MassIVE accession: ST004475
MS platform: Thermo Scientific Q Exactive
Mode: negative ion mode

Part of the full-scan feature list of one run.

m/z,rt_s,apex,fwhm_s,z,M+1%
269.212,977,9.8e4,2,-,-
224.166,977,8.1e4,2,-,-
154.940,977,8.1e4,6,-,-
297.244,977,8.1e4,2,-,-
145.098,977,7.4e4,4,-,-
159.103,977,7.2e4,5,-,-
271.228,977,7.2e4,2,-,-
158.082,977,6.2e4,6,-,-
173.118,977,6.1e4,2,-,-
144.067,977,5.5e4,5,-,-
99.047,977,5.2e4,2,-,-
125.055,977,4.5e4,4,-,-
257.140,977,3.9e4,3,-,-
191.113,977,3.8e4,6,-,-
221.155,977,3.7e4,6,-,-
117.075,977,3.4e4,12,-,-
187.134,977,3.3e4,9,-,-
173.957,978,7.3e4,19,-,-
141.071,979,9.9e4,12,-,-
303.233,980,5.0e4,9,-,-
118.051,980,4.4e4,4,-,-
140.963,983,1.1e5,6,-,-
96.939,983,8.5e4,6,-,-
154.940,983,8.0e4,6,-,-
94.951,984,5.6e4,6,-,-
97.000,985,8.5e4,15,-,-
155.063,986,8.3e4,3,-,-
95.010,986,6.1e4,10,-,-
140.963,987,1.0e5,3,-,-
154.940,987,8.2e4,3,-,-
236.988,988,3.2e4,117,-,-
157.006,990,1.0e5,36,-,-
95.010,991,6.0e4,12,-,-
140.963,993,9.9e4,8,-,-
154.939,993,8.5e4,8,-,-
96.939,993,8.1e4,8,-,-
94.951,993,4.3e4,8,-,-
124.052,994,1.5e5,5,-,-
144.067,994,3.5e4,4,-,-
155.064,996,9.1e4,12,-,-
141.071,996,1.0e5,15,-,-
140.963,999,1.0e5,5,-,-
154.940,999,8.2e4,6,-,-
120.038,1000,8.0e4,2,-,-
96.939,1000,7.9e4,5,-,-
118.051,1000,5.2e4,3,-,-
97.041,1004,7.8e4,5,-,-
94.951,1004,6.4e4,11,-,-
130.061,1005,3.0e5,2,-,-
123.057,1005,1.9e5,4,-,-
165.078,1005,1.3e5,2,-,-
94.030,1005,1.3e5,4,-,-
346.260,1005,1.1e5,4,-,-
124.040,1005,9.4e4,2,-,-
269.212,1005,8.8e4,3,-,-
151.051,1005,8.0e4,4,-,-
132.057,1005,7.8e4,2,-,-
111.057,1005,7.2e4,4,-,-
185.072,1005,6.7e4,3,-,-
144.046,1005,6.4e4,4,-,-
157.108,1005,6.0e4,4,-,-
99.047,1005,5.9e4,2,-,-
165.067,1005,5.7e4,4,-,-
125.036,1005,5.7e4,4,-,-
137.072,1005,5.2e4,4,-,-
138.067,1005,5.2e4,5,-,-
139.051,1005,4.8e4,3,-,-
152.083,1005,4.3e4,6,-,-
153.067,1005,4.2e4,7,-,-
254.115,1005,3.7e4,4,-,-
114.067,1005,3.7e4,3,-,-
168.078,1005,3.6e4,4,-,-
147.067,1005,3.3e4,6,-,-
167.083,1005,3.3e4,6,-,-
352.213,1005,3.2e4,6,-,-
77.015,1008,3.4e4,17,-,-
213.150,1009,8.5e4,3,-,-
271.228,1009,8.3e4,2,-,-
140.964,1009,7.7e4,4,-,-
137.061,1009,7.5e4,2,-,-
154.941,1009,6.0e4,5,-,-
118.030,1009,6.0e4,7,-,-
96.939,1009,5.7e4,4,-,-
173.118,1009,5.6e4,7,-,-
255.197,1009,3.6e4,12,-,-
239.129,1009,3.3e4,8,-,-
158.082,1010,3.6e4,9,-,-
98.025,1012,1.9e5,3,-,-
116.035,1012,9.6e4,4,-,-
92.035,1012,6.9e4,6,-,-
165.078,1012,6.6e4,4,-,-
118.051,1012,6.3e4,6,-,-
130.051,1012,5.7e4,3,-,-
155.083,1012,3.9e4,10,-,-
191.113,1012,3.8e4,14,-,-
125.055,1012,3.6e4,6,-,-
175.118,1012,3.4e4,10,-,-
154.940,1012,8.9e4,5,-,-
96.939,1012,7.7e4,5,-,-
90.028,1012,5.2e4,6,-,-
